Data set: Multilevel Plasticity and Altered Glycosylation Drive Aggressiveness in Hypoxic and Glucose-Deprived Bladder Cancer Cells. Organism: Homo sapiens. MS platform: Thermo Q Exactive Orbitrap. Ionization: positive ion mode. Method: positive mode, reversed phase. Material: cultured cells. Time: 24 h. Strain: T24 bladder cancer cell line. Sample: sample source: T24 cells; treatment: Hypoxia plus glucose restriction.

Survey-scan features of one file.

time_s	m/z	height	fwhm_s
358	200.996	2.6e5	214
358	135.979	2.1e5	140
358	215.125	1.0e5	97
358	537.166	9.8e4	172
358	198.185	8.4e4	12
358	191.978	6.7e4	43
358	114.059	6.1e4	22
358	214.040	6.0e4	38
358	131.086	5.6e4	14
359	317.115	3.2e5	90
359	90.092	9.5e4	197
359	140.488	7.7e4	32
359	117.006	6.3e4	19
360	300.290	2.9e5	9
360	136.065	2.0e5	23
360	282.279	1.0e5	8
360	213.983	7.0e4	41
360	218.975	6.4e4	13
360	216.175	6.4e4	20
360	190.123	6.2e4	29
361	109.076	7.7e4	89
361	179.143	6.1e4	11
361	114.124	6.0e4	16
361	114.096	5.4e4	13
363	168.025	1.1e5	196
363	140.115	5.9e4	17
364	163.515	2.7e5	9
364	158.036	2.4e5	11
364	179.540	1.6e5	8
364	348.075	1.5e5	8
364	135.016	1.4e5	6
364	164.063	1.4e5	8
364	181.057	1.1e5	5
364	270.131	8.5e4	6
364	253.180	8.2e4	25
364	219.113	6.0e4	28
365	147.540	1.5e5	8
365	166.023	1.4e5	15
365	198.978	1.3e5	320
365	123.092	7.3e4	61
365	125.991	7.0e4	12
365	102.038	5.3e4	12
366	192.565	1.3e5	9
366	98.516	8.9e4	14
366	101.080	7.2e4	76
366	498.460	6.4e4	8
366	99.045	6.3e4	39
366	285.894	6.2e4	6
368	115.964	2.0e5	13
368	127.982	7.6e4	22
369	243.084	1.3e5	17
369	170.154	6.6e4	14
370	209.154	1.9e5	11
370	81.018	1.7e5	288
370	210.185	1.4e5	5
370	239.164	9.2e4	11
370	159.117	7.8e4	13
370	149.072	7.8e4	49
370	83.015	7.6e4	97
370	105.034	6.9e4	46
370	110.105	6.8e4	19
370	115.958	6.4e4	19
370	153.054	6.2e4	8
371	193.159	1.8e5	10
371	280.246	1.1e5	5
371	175.148	9.1e4	8
371	112.007	7.2e4	65
371	113.961	7.0e4	16
373	302.305	2.4e5	9
373	90.009	2.3e5	11
373	211.169	1.3e5	20
373	404.337	1.1e5	9
374	115.964	1.9e5	9
374	79.019	7.5e4	61
374	321.899	6.1e4	13
375	136.004	1.0e5	32
375	136.038	9.3e4	34
375	113.970	8.0e4	20
375	126.024	6.3e4	43
377	333.110	2.4e5	9
377	252.997	2.0e5	9
377	348.990	1.7e5	9
377	301.162	9.4e4	6
377	168.980	8.6e4	173
377	366.961	8.5e4	9
377	364.964	8.1e4	9
377	103.032	6.3e4	6
378	251.000	2.5e5	10
378	295.154	1.7e5	8
378	350.987	1.7e5	9
378	98.985	1.3e5	10
378	134.097	8.2e4	599
378	185.115	6.8e4	19
378	91.055	6.6e4	35
378	109.085	6.2e4	19
379	255.195	9.5e4	8
379	211.133	5.9e4	70
379	192.062	5.7e4	9
379	188.143	5.6e4	28
380	274.144	1.4e5	6
380	192.976	7.1e4	53
380	285.894	5.9e4	18
382	282.131	1.5e5	9
382	114.059	5.9e4	12
383	114.096	6.2e4	32
383	141.965	5.5e4	8
384	136.005	1.3e5	15
384	148.977	1.1e5	6
384	145.985	6.5e4	9
384	125.991	6.3e4	22
384	213.185	5.9e4	14
384	127.954	5.6e4	19
384	93.070	5.1e4	5
384	321.899	4.9e4	9
385	118.047	7.1e4	22
385	89.510	7.0e4	15
385	225.109	6.6e4	41
385	205.159	6.3e4	24
385	175.112	5.9e4	10
387	99.014	2.6e5	14
387	90.009	1.8e5	17
387	301.104	1.4e5	8
387	342.191	7.6e4	5
387	183.138	7.0e4	78
387	253.180	5.3e4	9
388	136.016	2.0e5	127
388	171.006	1.6e5	320
388	159.117	8.5e4	14
388	181.159	6.9e4	115
388	206.118	6.0e4	20
388	97.534	5.3e4	12
388	265.122	4.8e4	8
389	135.981	1.3e5	18
389	302.914	7.6e4	37
389	164.126	7.5e4	177
389	129.127	7.1e4	58
389	125.982	6.8e4	10
389	114.087	5.5e4	9
390	138.063	1.2e5	138
390	148.977	9.7e4	6
390	223.169	8.6e4	73
390	180.044	7.3e4	36
390	99.045	6.5e4	36
390	143.049	6.3e4	31
390	218.975	6.0e4	46
392	204.000	1.1e5	142
392	258.065	1.0e5	269
392	162.974	1.0e5	135
392	170.154	7.3e4	136
392	114.124	6.1e4	38
392	167.070	5.6e4	28
393	91.025	7.0e4	18
393	199.999	5.2e4	12
394	277.602	2.7e5	8
394	120.528	1.8e5	161
394	156.984	1.1e5	330
394	538.224	9.9e4	5
394	154.967	5.8e4	24
394	239.149	5.4e4	9
394	153.054	4.9e4	6
396	95.044	2.9e5	286
396	188.958	6.8e4	13
396	315.120	6.4e4	5
396	189.110	6.4e4	9
396	346.235	5.5e4	5
397	238.111	2.9e5	8
397	263.160	2.8e5	8
397	386.326	2.5e5	8
397	254.084	2.2e5	6
397	514.316	1.9e5	8
397	247.596	1.5e5	6
397	460.269	1.4e5	6
397	306.242	1.4e5	6
397	368.070	1.2e5	6
397	206.190	1.2e5	8
397	293.115	1.1e5	6
397	418.389	1.1e5	5
397	126.005	9.3e4	158
397	101.985	9.0e4	168
397	451.100	7.3e4	5
397	400.266	6.5e4	18
397	221.190	5.7e4	19
398	286.310	3.2e5	8
398	298.625	2.5e5	8
398	384.041	1.9e5	6
398	425.068	9.4e4	6
398	320.165	7.3e4	5
398	149.030	7.0e4	23
399	346.331	2.7e5	9
399	107.071	7.8e4	47
399	102.007	6.7e4	88
399	154.123	6.4e4	41
399	114.059	5.9e4	45
399	186.222	5.9e4	14
401	245.616	2.5e5	8
401	104.031	2.0e5	293
401	253.602	1.9e5	6
401	168.124	9.8e4	807
401	140.021	9.1e4	179
401	113.970	6.4e4	10
